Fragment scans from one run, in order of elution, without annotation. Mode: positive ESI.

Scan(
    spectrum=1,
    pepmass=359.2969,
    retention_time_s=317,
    mz_array=[153.1311,107.0887,135.1171,171.1454,97.0675,109.1020,296.2975,111.1185,356.3345,83.0864,69.0700,154.1281,110.1052,115.0700],
    intensity_array=[10000,4143,3896,2627,1091,1091,980,847,847,802,757,735,690,690]
)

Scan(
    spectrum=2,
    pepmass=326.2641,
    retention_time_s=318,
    mz_array=[172.0783,324.2337,159.0704,184.0774,198.0944,199.0984,185.0866,186.0934,183.0700,173.0842,182.1029,160.0728,226.1213,200.1092],
    intensity_array=[10000,8603,3392,3022,2841,2130,1690,1690,1530,1511,780,720,710,620]
)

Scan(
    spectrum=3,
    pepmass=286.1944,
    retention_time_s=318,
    mz_array=[186.0593,175.0637,187.0580,188.0719,146.0612,284.3395,147.0732,174.0571,198.0934,202.0845,184.0692,183.0675,203.0944,247.1474],
    intensity_array=[10000,9322,5773,5305,4982,2581,2437,1865,1613,1542,1183,1147,1111,1111]
)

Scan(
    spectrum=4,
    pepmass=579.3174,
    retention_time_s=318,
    mz_array=[301.1428,217.0889,245.0776,326.2601,237.0815,239.1765,376.2450,476.4069,577.3273,147.1119,417.1732,302.1541,383.2752,301.7967],
    intensity_array=[10000,1384,1349,1072,934,934,934,934,934,865,796,692,692,554]
)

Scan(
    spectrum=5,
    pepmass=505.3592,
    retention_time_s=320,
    mz_array=[153.1305,171.1411,135.1172,154.1341,97.0675,172.1418,111.1168,136.1236,109.1035,107.0913],
    intensity_array=[10000,4392,1925,1265,1125,649,623,513,428,406]
)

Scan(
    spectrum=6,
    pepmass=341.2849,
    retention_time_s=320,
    mz_array=[159.0706,172.0818,171.0016,173.0749,228.1485,160.0798,186.0929,238.1233,154.1441,174.0574,226.1216,200.1083,202.1149,83.0865],
    intensity_array=[10000,4509,2255,2009,1960,1715,1715,1715,1617,1617,1617,1471,1471,1372]
)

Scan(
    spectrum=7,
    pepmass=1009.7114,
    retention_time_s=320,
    mz_array=[171.1408,153.1302,189.1507,341.2729,359.2796,172.1431,239.0925,135.1199,275.1136,147.0672,257.1002,190.1549,293.1259,154.1340],
    intensity_array=[10000,6265,3442,2515,1772,937,866,844,673,572,536,519,440,418]
)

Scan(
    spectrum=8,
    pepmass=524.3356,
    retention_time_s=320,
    mz_array=[357.1888,381.2607,211.1338,153.1295,135.1209,171.1396,187.0562,207.0194,173.1420,107.0910,98.9766,169.0485,205.0980,183.1023],
    intensity_array=[10000,9321,8271,4221,2209,1982,1615,1587,1161,1133,1020,1020,991,963]
)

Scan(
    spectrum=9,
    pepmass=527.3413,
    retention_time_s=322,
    mz_array=[381.2651,357.1895,211.1349,169.0413,155.0157,187.0507,168.1216,142.9975,479.2776,222.1139,359.1984,409.1799,119.0956,314.1031],
    intensity_array=[10000,6553,5405,1124,1077,909,861,814,742,694,694,598,574,574]
)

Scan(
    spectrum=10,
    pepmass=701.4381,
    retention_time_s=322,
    mz_array=[409.2942,315.1051,555.3500,410.2972,503.2500,211.1319,357.1936,328.1628,333.1186,586.3373,169.0526,362.2224,441.2439,185.0132],
    intensity_array=[10000,8364,5910,3452,2811,2670,2598,1210,1175,1103,997,961,961,925]
)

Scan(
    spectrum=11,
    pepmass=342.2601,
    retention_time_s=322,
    mz_array=[159.0714,158.0620,172.0789,134.0640,188.0687,189.0753,210.1306,213.1069,256.1608,283.2696,146.0548,175.0678,340.2339,168.0802],
    intensity_array=[10000,3454,3393,2485,2424,2242,2000,2000,1938,1938,1879,1879,1879,1758]
)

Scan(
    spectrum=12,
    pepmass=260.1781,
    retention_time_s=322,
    mz_array=[175.0647,188.0760,104.0524,258.1546,147.0618,133.0549,243.0663,187.0568,146.0625,160.0716],
    intensity_array=[10000,3092,1727,1499,1454,1409,1409,1318,1272,1046]
)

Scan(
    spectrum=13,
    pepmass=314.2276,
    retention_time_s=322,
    mz_array=[175.0646,186.0561,188.0740,146.0595,187.0595,312.2137,147.0683,184.1147,189.0741,196.1071,227.1002,272.2018,137.1292,263.1194],
    intensity_array=[10000,6921,6606,4971,3963,3899,3271,2390,2202,2202,2139,2076,2014,1887]
)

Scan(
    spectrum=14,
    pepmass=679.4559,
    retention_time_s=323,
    mz_array=[181.1584,171.1414,199.1696,153.1291,135.1180,163.1481,164.1562,172.1428,275.1122,111.0447,147.0734,182.1633,293.1255,171.0649],
    intensity_array=[10000,6812,6118,6030,2441,1766,1511,1276,1184,1166,1166,1129,1129,1075]
)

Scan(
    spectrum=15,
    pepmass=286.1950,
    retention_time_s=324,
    mz_array=[186.0578,175.0647,188.0720,147.0655,200.0751,146.0587,201.0818,132.0787,119.0766,228.1481,162.0533,140.0479,159.0650,187.0821],
    intensity_array=[10000,8044,4845,1695,1456,1313,1217,1074,1002,811,788,740,740,716]
)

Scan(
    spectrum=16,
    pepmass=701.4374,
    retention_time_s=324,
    mz_array=[409.2910,315.1097,333.1128,555.3492,211.1326,503.2472,410.3046,532.3069,316.1063,169.0426,385.2242,187.0559,188.0598,239.1516],
    intensity_array=[10000,8179,5406,5054,4425,4387,2773,2457,2351,2177,1579,1510,1475,1475]
)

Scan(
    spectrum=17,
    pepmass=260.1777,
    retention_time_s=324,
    mz_array=[175.0661,188.0717,147.0751,176.0726,148.0720,130.9385,118.0703,186.0548,187.0559,133.0547,160.0715,245.1075,130.0647,158.0618],
    intensity_array=[10000,3191,2462,1307,1125,1064,973,912,912,851,760,638,608,608]
)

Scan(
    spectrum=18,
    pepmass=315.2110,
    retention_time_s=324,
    mz_array=[175.0648,188.0740,172.0795,146.0624,159.0722,205.0703,313.2222,176.0641,160.0715,198.0844,199.0634,260.0732,216.0921,265.1806],
    intensity_array=[10000,5060,4695,3477,3294,2134,2134,2012,1951,1951,1951,1951,1891,1768]
)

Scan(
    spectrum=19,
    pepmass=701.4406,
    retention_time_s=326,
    mz_array=[315.1064,409.2912,555.3527,503.2442,410.2935,333.1205,316.1114,531.2767,211.1339,357.1886,504.2490,532.2963,556.6865,163.1503],
    intensity_array=[10000,8999,4699,3780,2240,2191,1388,1187,1154,936,853,853,853,819]
)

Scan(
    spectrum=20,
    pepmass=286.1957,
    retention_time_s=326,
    mz_array=[175.0653,186.0583,188.0707,146.0606,174.0604,147.0672,202.0872,189.0771,214.0939,187.0685,176.0723,162.0576,241.1122,216.1037],
    intensity_array=[10000,8201,2992,2571,1939,1683,1566,1496,1262,1122,1075,841,818,795]
)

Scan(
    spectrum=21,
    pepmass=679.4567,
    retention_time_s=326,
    mz_array=[199.1713,181.1609,163.1492,153.1294,171.1399,135.1190,147.0646,239.0930,111.0487,293.1234,153.0560,111.1177,182.1610,275.1141],
    intensity_array=[10000,7690,6587,6182,5737,1841,1201,1160,1076,1064,1058,909,897,897]
)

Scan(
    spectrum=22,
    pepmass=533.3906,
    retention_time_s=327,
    mz_array=[153.1281,181.1588,171.1429,179.1463,163.1472,135.1178,199.1722,133.1034,69.0699,107.0908,161.1354,81.0712,108.0890,476.5734],
    intensity_array=[10000,6592,5112,3977,3635,3181,2424,2386,2273,1855,1780,1742,1553,1439]
)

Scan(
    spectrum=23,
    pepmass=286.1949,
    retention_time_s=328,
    mz_array=[186.0549,175.0638,188.0728,146.0617,176.0645,202.0897,187.0712,284.3338,174.0570,189.0780,156.0727,106.0709,200.0717,161.0486],
    intensity_array=[10000,6652,4237,2210,2073,1823,1572,1503,1253,1002,934,843,752,706]
)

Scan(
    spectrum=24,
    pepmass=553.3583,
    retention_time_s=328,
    mz_array=[407.2764,211.1328,357.1917,275.1854,187.0545,229.1407,165.9548,392.4761,358.1931,197.9766,166.0862,383.2000,414.2230,168.0138],
    intensity_array=[10000,6616,6343,1907,1595,1401,1245,1206,1168,1129,1050,1050,1050,1012]
)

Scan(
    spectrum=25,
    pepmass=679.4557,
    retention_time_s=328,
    mz_array=[153.1289,199.1745,181.1598,171.1403,163.1505,136.1232,200.1730,147.0654,135.1218,153.0558,129.0523,221.0888,183.0673,217.1826],
    intensity_array=[10000,6963,5752,5498,4536,2500,2357,2179,2107,2036,1964,1929,1714,1714]
)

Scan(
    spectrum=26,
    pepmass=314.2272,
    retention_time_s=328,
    mz_array=[146.0642,175.0730,188.0719,186.0592,296.3271,312.1935,256.1253,200.0808,238.1326,230.1162,260.0573,178.0741,274.0658,147.0654],
    intensity_array=[10000,5328,4672,3689,2950,2950,2786,2622,2622,2458,2458,2377,2294,2213]
)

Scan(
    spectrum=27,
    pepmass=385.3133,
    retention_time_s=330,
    mz_array=[324.3254,135.1237,95.0870,324.2023,100.0795,161.1420,127.0727,153.1325,262.0449,303.1408,141.0982,235.1324,134.1081,267.2709],
    intensity_array=[10000,1549,1344,1071,820,797,729,684,660,660,638,638,615,615]
)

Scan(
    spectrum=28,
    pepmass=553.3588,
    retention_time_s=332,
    mz_array=[407.2736,357.1875,211.1315,409.2867,408.2832,286.1731,358.1948,383.2127,188.0685,207.0190,323.1360,269.0349,212.1215,534.1807],
    intensity_array=[10000,8295,6991,4636,2521,1952,1707,1585,1342,1301,1260,1179,1138,1138]
)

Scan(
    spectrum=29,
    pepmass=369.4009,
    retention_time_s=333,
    mz_array=[324.3284,325.3294,366.3177,229.1311,85.0264,195.1173,202.1146,261.0657,326.3406,136.0787,149.1365,327.0895,202.1780,322.3231],
    intensity_array=[10000,1777,862,664,592,575,575,557,485,449,449,431,413,413]
)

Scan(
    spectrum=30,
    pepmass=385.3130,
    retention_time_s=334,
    mz_array=[324.3271,325.3293,161.1381,95.0873,326.3414,135.1216,171.1398,180.1475,83.0692,169.8119,173.1673,232.1324,327.2632,367.1037],
    intensity_array=[10000,2500,1080,932,805,763,742,742,657,635,635,614,551,530]
)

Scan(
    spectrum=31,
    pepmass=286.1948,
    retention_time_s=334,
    mz_array=[175.0643,186.0577,188.0716,147.0710,146.0641,159.0654,176.0646,214.0853,282.1875,201.0787,184.0783,284.1905,160.0638,243.1263],
    intensity_array=[10000,8801,3617,3001,2764,2491,2285,2183,1433,1399,1297,1194,1160,1126]
)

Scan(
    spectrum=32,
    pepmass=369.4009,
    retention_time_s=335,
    mz_array=[324.3272,325.3348,326.3265,367.3114,249.2668,137.0921,142.1651,227.0909,149.1369,297.7283],
    intensity_array=[10000,2668,857,609,511,478,478,478,412,412]
)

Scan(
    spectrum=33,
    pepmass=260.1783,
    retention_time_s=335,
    mz_array=[175.0650,188.0777,186.0639,173.0667,153.0226,176.0561,210.1401,258.1600,147.0689,172.0786,161.0491,187.0564],
    intensity_array=[10000,5055,3458,2181,2076,1755,1330,1330,1171,1064,1011,1011]
)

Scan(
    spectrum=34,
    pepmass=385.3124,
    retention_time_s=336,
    mz_array=[324.3240,95.0877,81.0714,161.1321,325.3322,97.0660,93.0781,179.1394,135.1315,137.1294,359.2448,119.0908,193.1020,111.0784],
    intensity_array=[10000,3972,2454,2159,2134,1067,933,906,826,826,826,746,720,667]
)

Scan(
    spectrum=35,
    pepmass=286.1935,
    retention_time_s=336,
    mz_array=[186.0600,175.0648,146.0635,147.0735,188.0745,176.0730,159.0654,174.0598,202.0867,200.0667,189.0707,206.0943,214.0852,258.1497],
    intensity_array=[10000,8765,5712,5712,4207,2471,2394,2316,2162,2123,1584,1584,1313,1313]
)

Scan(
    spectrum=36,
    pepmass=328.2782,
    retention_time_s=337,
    mz_array=[326.2527,172.0792,160.0638,221.1046,168.0804,271.1263,71.0869,235.0939,326.3818,311.3082,95.0873,161.0167,227.0908,242.1235],
    intensity_array=[10000,3456,2469,1975,1605,1522,1481,1481,1481,1440,1399,1399,1358,1317]
)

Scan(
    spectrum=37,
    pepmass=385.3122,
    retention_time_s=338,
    mz_array=[324.3275,325.3344,163.1494,95.0909,135.1244,153.1277,325.2366,199.1716,83.0517,313.2565,336.1782,96.0967,81.0771],
    intensity_array=[10000,2517,1100,977,880,867,523,495,482,454,440,426,413]
)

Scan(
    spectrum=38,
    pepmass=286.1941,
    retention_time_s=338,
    mz_array=[175.0644,186.0567,188.0723,147.0764,187.0649,189.0841,201.0832,214.0850,146.0648,162.0602,156.0650,171.0266,231.1039,172.0784],
    intensity_array=[10000,7524,4834,2325,2080,1713,1468,1437,1376,1193,1132,1071,1071,1009]
)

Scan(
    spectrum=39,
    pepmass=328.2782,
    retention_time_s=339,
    mz_array=[326.2462,159.0733,172.0784,160.0732,198.0911,184.0826,186.0463,158.9929,273.1385,311.1617,185.0867,190.0318,171.0349,188.0688],
    intensity_array=[10000,2898,2783,2347,2261,1276,1276,1188,928,928,870,870,840,840]
)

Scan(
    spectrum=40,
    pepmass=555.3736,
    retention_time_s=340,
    mz_array=[409.2929,357.1951,211.1339,553.3325,410.2983,383.2047,237.1495,385.2217,407.2656,358.1929,169.0525,425.2186,193.1195,471.3524],
    intensity_array=[10000,7528,6255,5098,3265,3146,3028,2868,2151,1873,1832,1832,1514,1434]
)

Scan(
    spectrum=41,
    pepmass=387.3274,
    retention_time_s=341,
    mz_array=[324.3296,325.3320,163.1478,135.1205,384.3606,153.1328,326.3407,298.3002,385.3624,95.0872,155.1438,79.0582,93.0719,98.9796],
    intensity_array=[10000,2257,1185,958,861,714,698,584,519,487,487,454,422,422]
)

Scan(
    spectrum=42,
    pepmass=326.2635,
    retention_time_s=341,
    mz_array=[159.0696,184.0764,172.0479,245.1078,198.0936,237.1210,212.1032,185.0811,283.2697,165.0449,186.0985,137.8168,173.0984,289.2006],
    intensity_array=[10000,9162,8331,6941,5831,5831,5276,4860,4721,4581,4581,4445,4445,4445]
)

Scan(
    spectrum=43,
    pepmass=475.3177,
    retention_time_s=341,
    mz_array=[307.1090,251.0534,363.1777,364.1859,252.0517,308.1107,201.1012,203.0947,284.6875,361.2164,365.1891,146.9575,323.2053],
    intensity_array=[10000,8799,4648,1199,1082,1053,818,818,702,643,614,555,555]
)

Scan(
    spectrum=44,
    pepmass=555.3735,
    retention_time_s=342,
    mz_array=[409.2949,357.1893,211.1344,410.3000,385.2184,239.1670,358.1877,407.2803,553.3371,359.1964,169.0529,201.0110,315.1321,413.2277],
    intensity_array=[10000,7072,6277,4120,1795,1645,1210,1172,926,832,737,643,624,624]
)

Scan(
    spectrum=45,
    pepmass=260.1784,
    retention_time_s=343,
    mz_array=[175.0692,188.0776,130.0650,176.0753,146.0591,161.0409,187.0563,147.0710,186.0586,168.1795,258.1701],
    intensity_array=[10000,3821,2738,2547,2293,1911,1783,1719,1719,1656,1210]
)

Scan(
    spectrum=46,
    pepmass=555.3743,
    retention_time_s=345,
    mz_array=[211.1303,409.2963,357.1934,385.2201,169.0499,239.1663,187.0614,212.1393,553.3422,210.2417,255.1172,410.3065,234.0397,261.1385],
    intensity_array=[10000,9353,5310,3480,2776,2032,966,885,885,785,785,765,724,704]
)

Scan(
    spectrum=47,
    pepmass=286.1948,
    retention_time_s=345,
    mz_array=[186.0574,175.0651,188.0735,174.0499,202.0921,146.0645,214.0946,189.0770,120.8641,185.1001,145.0630,187.0607,104.0525,130.0578],
    intensity_array=[10000,8336,3261,2778,1118,1088,1088,1027,937,937,876,876,846,846]
)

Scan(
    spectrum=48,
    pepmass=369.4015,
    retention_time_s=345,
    mz_array=[324.3304,325.3284,366.3133,326.3320,300.2743,198.0939,324.2176,181.1498],
    intensity_array=[10000,2444,784,690,653,485,448,410]
)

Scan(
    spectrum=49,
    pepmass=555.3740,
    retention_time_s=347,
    mz_array=[409.2930,357.1930,211.1321,410.2980,239.1631,385.2103,386.2168,358.1964,411.1994,187.0560,169.0492,414.2754,425.2261,174.9918],
    intensity_array=[10000,7010,4149,2831,2798,1907,843,747,731,715,699,572,556,525]
)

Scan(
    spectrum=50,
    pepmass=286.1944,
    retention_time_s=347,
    mz_array=[186.0582,175.0631,188.0698,187.0648,158.0619,202.0836,176.0727,146.0547,261.1071,199.0725,204.8970,284.1813,189.0709,268.1576],
    intensity_array=[10000,9788,2832,1928,1175,1175,1115,1085,1024,904,904,874,844,813]
)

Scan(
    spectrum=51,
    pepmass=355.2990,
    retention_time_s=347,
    mz_array=[172.0719,353.2738,159.0729,214.1276,187.0909,268.1785,253.0948,324.3174,184.0780,212.1031,230.1842,229.1409,283.1837,186.0858],
    intensity_array=[10000,7982,3831,2767,2341,2341,2236,2236,2129,2129,2129,2022,2022,1703]
)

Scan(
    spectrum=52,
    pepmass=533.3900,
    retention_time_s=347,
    mz_array=[153.1323,163.1498,181.1617,199.1736,171.1408,135.1201,182.1647,531.3978,172.1470,97.0687,251.0549,154.1317,164.1483,83.0850],
    intensity_array=[10000,8164,7676,5415,4775,3091,2175,2133,1962,1556,1109,1088,1045,959]
)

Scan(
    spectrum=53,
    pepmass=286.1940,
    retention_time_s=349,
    mz_array=[186.0596,175.0638,188.0717,174.0577,200.0718,201.0828,133.0547,147.0754,242.1463,159.0707,227.1191,146.0630,91.0536,130.0647],
    intensity_array=[10000,5105,3921,3888,2500,1825,1554,1521,1352,1318,1115,1081,1014,980]
)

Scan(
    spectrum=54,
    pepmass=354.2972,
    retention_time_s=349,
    mz_array=[159.0719,184.0707,172.0773,173.0771,219.0371,215.1304,128.0590,269.0034,198.0933,282.1760,324.3286,238.1130],
    intensity_array=[10000,5904,4938,4096,3615,3253,3132,3132,3011,2410,2410,2289]
)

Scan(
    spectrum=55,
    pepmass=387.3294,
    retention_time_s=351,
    mz_array=[324.3250,163.1499,325.3314,153.1300,135.1215,97.0676,181.1612,121.1023,111.0884,136.1216,83.0865,125.0906,163.0588,239.1078],
    intensity_array=[10000,3276,2524,2355,1775,1296,1229,1092,990,836,819,751,751,717]
)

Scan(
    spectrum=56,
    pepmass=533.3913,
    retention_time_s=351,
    mz_array=[163.1501,181.1625,153.1293,199.1713,171.1404,135.1212,95.0872,154.1298,121.1077,97.0662,182.1655,111.1172,107.0891,172.1355],
    intensity_array=[10000,8672,8042,7427,4297,2333,1222,1086,991,854,727,647,623,607]
)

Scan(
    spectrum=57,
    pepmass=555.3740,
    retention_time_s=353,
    mz_array=[211.1306,409.2889,357.1935,340.3282,187.0617,410.2989,239.1629,385.2188,115.0429,411.2202,270.1805,373.2600,169.0487,324.2148],
    intensity_array=[10000,8648,7489,2434,1835,1723,1685,1647,1310,1273,1236,1236,1198,1198]
)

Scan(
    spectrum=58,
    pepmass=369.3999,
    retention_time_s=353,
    mz_array=[324.3325,325.3319,326.3322,145.0554,123.1168],
    intensity_array=[10000,3291,1281,510,441]
)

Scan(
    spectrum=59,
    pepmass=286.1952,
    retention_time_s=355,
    mz_array=[186.0566,175.0662,188.0724,187.0572,159.0655,176.0646,266.0435,196.0717,198.0939,133.0477,147.0659,202.0828,130.0651,117.0547],
    intensity_array=[10000,7567,2807,2506,1779,1779,1052,1027,1027,952,952,928,852,777]
)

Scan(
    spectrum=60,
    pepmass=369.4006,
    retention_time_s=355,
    mz_array=[324.3310,325.3344,95.0873,298.2896,256.1975,366.3226,335.2094,313.1779,302.2103,329.2033],
    intensity_array=[10000,2214,1191,554,486,486,470,436,403,403]
)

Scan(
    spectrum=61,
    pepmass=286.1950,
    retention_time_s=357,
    mz_array=[186.0569,175.0641,188.0758,146.0681,201.0900,174.0525,176.0645,189.0710,148.0723,187.0688,198.0911,284.1092,180.0447,212.0755],
    intensity_array=[10000,5723,2612,1497,1354,1306,1093,1045,950,760,760,760,689,665]
)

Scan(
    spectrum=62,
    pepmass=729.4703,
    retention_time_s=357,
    mz_array=[437.3265,315.1021,239.1634,531.2626,307.1051,419.2334,363.1746,169.0549,583.3759,317.1153,364.1662,365.1765,401.3148,254.1609],
    intensity_array=[10000,8289,4539,4539,4012,2895,2828,2500,2434,2172,2105,2105,2039,1974]
)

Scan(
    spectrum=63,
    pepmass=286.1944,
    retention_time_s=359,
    mz_array=[186.0566,175.0678,188.0719,176.0668,146.0583,159.0651,226.1788,147.0732,200.0605,174.0602,133.0548,135.1213,201.1010,202.0920],
    intensity_array=[10000,3055,2820,2149,1846,1242,1142,1007,1007,973,839,772,772,772]
)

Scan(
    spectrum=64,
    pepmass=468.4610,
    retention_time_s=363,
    mz_array=[368.3515,311.2920,369.3624,328.3168,313.2976,123.1186,84.0826,331.0313,327.0541,312.2917,428.2057,230.1254,317.2047,300.1844],
    intensity_array=[10000,4497,1454,1387,828,739,649,649,626,582,559,537,537,470]
)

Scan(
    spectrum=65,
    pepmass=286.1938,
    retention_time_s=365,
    mz_array=[175.0626,186.0568,146.0621,188.0688,174.0575,187.0604,159.0691,202.0913,214.1248,217.1166,147.0729,284.2028,184.0775,210.0908],
    intensity_array=[10000,8864,2757,2165,1753,1444,1366,1366,902,902,876,850,799,773]
)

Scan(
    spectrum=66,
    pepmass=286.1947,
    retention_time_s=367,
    mz_array=[175.0628,186.0583,188.0720,187.0622,174.0541,146.0620,130.0644,147.0699,158.0614,103.0791,171.0842,207.1286,159.0754,198.0979],
    intensity_array=[10000,6747,4904,2092,1781,1718,1562,1500,1343,1250,1062,875,843,843]
)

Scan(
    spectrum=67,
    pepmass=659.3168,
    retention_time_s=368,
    mz_array=[267.1245,323.1864,416.1812,415.1727,324.1893,219.1763,301.1349,285.1382,452.3300,322.0133,190.0135,268.1219,109.0585,226.9361],
    intensity_array=[10000,5312,2014,1805,1597,1528,1389,1250,1250,1215,1146,1111,1042,1007]
)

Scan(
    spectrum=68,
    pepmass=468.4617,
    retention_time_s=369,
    mz_array=[368.3516,311.2938,369.3614,328.3206,312.2976,102.0993,394.3596,172.1115,198.1380,161.1375],
    intensity_array=[10000,6470,2090,1599,778,519,504,461,418,403]
)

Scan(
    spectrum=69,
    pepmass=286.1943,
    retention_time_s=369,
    mz_array=[175.0659,186.0583,188.0722,187.0580,147.0745,202.0872,131.0697,198.0957,172.0697,176.0730,158.0616,146.0545,201.0975,169.0729],
    intensity_array=[10000,9644,5178,2589,2550,2310,1952,1952,1713,1633,1354,1314,1235,1195]
)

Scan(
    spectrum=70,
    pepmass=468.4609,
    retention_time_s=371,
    mz_array=[368.3544,311.2932,369.3606,328.3207,312.3052,102.0936,329.3335,83.0864,151.1515,465.3423,218.1985,271.1929],
    intensity_array=[10000,2212,2032,1431,1382,845,618,569,471,455,406,406]
)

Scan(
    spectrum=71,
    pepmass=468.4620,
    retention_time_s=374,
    mz_array=[368.3561,311.2975,328.3334,369.3580,312.3062,234.1757,412.3754,123.1236,209.1153,394.3601,326.3867,329.3413,184.1730,258.1799],
    intensity_array=[10000,8188,1973,1703,1324,1081,946,919,811,730,649,622,594,594]
)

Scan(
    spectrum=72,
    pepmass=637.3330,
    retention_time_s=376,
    mz_array=[581.2457,337.0254,525.1806,393.0896,147.1205,582.2441,338.0298,295.1161,526.1919,469.1313,239.0533,163.0221,632.6869,609.3546],
    intensity_array=[10000,5308,4363,3337,2220,1931,1459,1169,999,801,696,684,684,591]
)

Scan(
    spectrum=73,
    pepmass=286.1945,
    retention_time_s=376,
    mz_array=[175.0645,186.0566,187.0561,188.0642,146.0652,202.0903,216.0978,162.0615,176.0643,172.0784,184.1126,147.0734,268.1786,275.9688],
    intensity_array=[10000,8978,2277,1831,1697,1608,1563,1518,1518,1295,1295,1250,1250,1250]
)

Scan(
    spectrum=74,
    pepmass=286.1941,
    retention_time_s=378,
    mz_array=[186.0575,175.0645,146.0599,187.0558,188.0702,189.0750,272.1908,201.0789,107.0710,189.1363,129.0563,200.0718,147.0732,212.0936],
    intensity_array=[10000,4642,3251,3251,2465,1429,1394,1250,1143,1108,1036,1036,1000,1000]
)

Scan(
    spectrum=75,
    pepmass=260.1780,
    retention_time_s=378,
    mz_array=[175.0624,186.0568,188.0781,189.0662,135.0323,149.0742,119.0696,104.0522,146.0700,176.0659],
    intensity_array=[10000,4872,2599,1949,1624,1559,1429,1299,1234,1234]
)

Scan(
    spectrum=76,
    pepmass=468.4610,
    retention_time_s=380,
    mz_array=[311.2961,368.3540,369.3541,312.2925,85.0675,354.3196,102.0980,224.0555,465.3142,374.9969,81.0769,328.3206,466.5387,83.0863],
    intensity_array=[10000,9160,3853,2126,1221,821,779,779,695,674,652,652,611,590]
)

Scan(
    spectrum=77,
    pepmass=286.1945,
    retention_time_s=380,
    mz_array=[175.0650,186.0576,284.2978,147.0774,188.0741,176.0640,189.0876,206.1028,187.0629,172.0780,160.0471,230.1451,202.0872,269.1392],
    intensity_array=[10000,7111,2453,1864,1646,1335,1149,1118,993,963,932,870,776,776]
)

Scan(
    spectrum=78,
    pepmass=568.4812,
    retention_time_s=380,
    mz_array=[368.3504,311.2964,286.1729,312.2872,123.1217,313.2106,102.0915,120.0662,184.1728,296.2225,394.3584,551.5251,244.1701,84.0769],
    intensity_array=[10000,6094,1617,1428,1348,1240,970,944,944,836,809,728,701,674]
)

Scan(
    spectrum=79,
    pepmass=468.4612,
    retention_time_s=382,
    mz_array=[368.3551,311.2991,369.3591,328.3206,312.2998,394.8161,87.1018,85.0709,102.0952,109.1054,111.1051,289.0161,300.1633,420.3691],
    intensity_array=[10000,8013,2778,2372,2115,854,812,705,641,598,598,577,577,555]
)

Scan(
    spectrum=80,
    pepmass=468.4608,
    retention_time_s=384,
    mz_array=[368.3534,311.2943,328.3206,369.3604,312.2976,259.1337,330.3331,81.0714,303.1859,371.3657,153.9306,412.3969,450.4362,313.3018],
    intensity_array=[10000,5952,3147,2415,1464,1171,903,805,756,756,585,585,536,512]
)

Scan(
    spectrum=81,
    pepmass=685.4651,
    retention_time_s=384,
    mz_array=[552.3353,345.2965,339.0829,233.1531,297.1236,427.3243,204.1862,170.0112,260.2327,538.2111,266.1473,350.2889],
    intensity_array=[10000,8918,8373,8108,7563,7025,6753,6484,6484,6215,5943,5133]
)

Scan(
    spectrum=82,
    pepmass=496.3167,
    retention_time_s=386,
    mz_array=[191.1764,171.1188,133.0921,239.0987,134.1088,297.2123,240.1051,448.4481,158.0866,475.3245,457.3356,269.1198,299.1935,419.2998],
    intensity_array=[10000,9292,7858,7858,7146,7146,6906,6669,5953,5953,5476,5240,5000,5000]
)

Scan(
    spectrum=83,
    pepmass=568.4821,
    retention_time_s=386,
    mz_array=[368.3536,311.2995,294.0626,369.3563,312.2997,286.1845,370.3510,328.3256,94.0710,394.3673,67.0565,123.1170,142.9447,84.0832],
    intensity_array=[10000,2898,1808,1282,1128,872,769,679,526,513,500,500,474,449]
)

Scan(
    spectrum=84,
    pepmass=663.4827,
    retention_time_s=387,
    mz_array=[439.2025,495.2685,551.3297,496.2686,383.1454,552.3375,607.3965,440.2169,497.2696,608.3967,327.0838,553.3301,97.1056,380.3004],
    intensity_array=[10000,9819,9761,8643,5679,2930,2477,2448,2085,1420,1329,1238,1178,1057]
)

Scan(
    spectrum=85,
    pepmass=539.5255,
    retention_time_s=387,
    mz_array=[496.2973,257.2489,265.2588,497.2913,247.2403,149.1348,97.1056,239.2367,498.3046,503.4902,177.1577,108.0896,111.0787,173.1509],
    intensity_array=[10000,5347,3923,3750,2466,2188,2153,1736,1597,1528,1459,1389,1389,1250]
)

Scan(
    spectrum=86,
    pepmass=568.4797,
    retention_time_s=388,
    mz_array=[368.3539,284.3009,311.2993,265.2628,294.0602,369.3547,123.1207,394.3590,102.0919,247.2583,150.1349,508.3252,270.2079,339.1185],
    intensity_array=[10000,2837,2285,1841,1610,1334,1181,1151,598,598,552,537,491,491]
)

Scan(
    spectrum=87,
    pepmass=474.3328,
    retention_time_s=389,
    mz_array=[362.1869,250.0663,306.1317,307.1347,244.2010,471.3474,298.2456,93.0720,97.1054,173.1254,348.9068,364.2031,287.1884,472.3130],
    intensity_array=[10000,4153,2216,1293,1230,1230,1077,1016,1016,984,954,831,769,707]
)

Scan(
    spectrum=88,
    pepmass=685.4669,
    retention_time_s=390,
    mz_array=[346.1605,192.0399,231.0839,246.1160,146.0467,226.1976,608.3937,362.1851,552.3185,609.3915,219.1972,214.1124,440.2124,314.9840],
    intensity_array=[10000,9461,9191,8921,8107,8107,8107,7837,7837,7567,7298,7028,7028,6489]
)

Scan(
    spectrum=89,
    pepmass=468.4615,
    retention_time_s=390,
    mz_array=[311.2954,368.3519,369.3557,328.3184,312.3004,329.3259,84.0769,146.0677,261.1271,109.1052,137.1364,102.0943,95.0869,283.2689],
    intensity_array=[10000,9858,3848,2969,1472,903,855,807,784,736,713,665,594,594]
)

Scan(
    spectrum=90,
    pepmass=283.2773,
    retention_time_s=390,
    mz_array=[226.0994,227.1024,183.0733,186.0553,93.0703,147.0807,198.0922,266.1316,238.1619,159.0728,102.0915,178.1675,181.0891,107.0630],
    intensity_array=[10000,3252,2058,1991,1350,1261,1194,1040,952,775,752,708,686,663]
)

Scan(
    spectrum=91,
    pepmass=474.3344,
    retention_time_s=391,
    mz_array=[362.1903,306.1294,250.0616,363.1859,251.0630,418.2551,412.3567,435.2649,187.1516,271.2239,454.3933,99.0427,174.0316,105.0688],
    intensity_array=[10000,5703,5117,1321,1174,901,692,650,629,608,566,545,524,482]
)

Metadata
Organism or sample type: Pseudomonas aeruginosa
Mass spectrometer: microTOF LC
Sample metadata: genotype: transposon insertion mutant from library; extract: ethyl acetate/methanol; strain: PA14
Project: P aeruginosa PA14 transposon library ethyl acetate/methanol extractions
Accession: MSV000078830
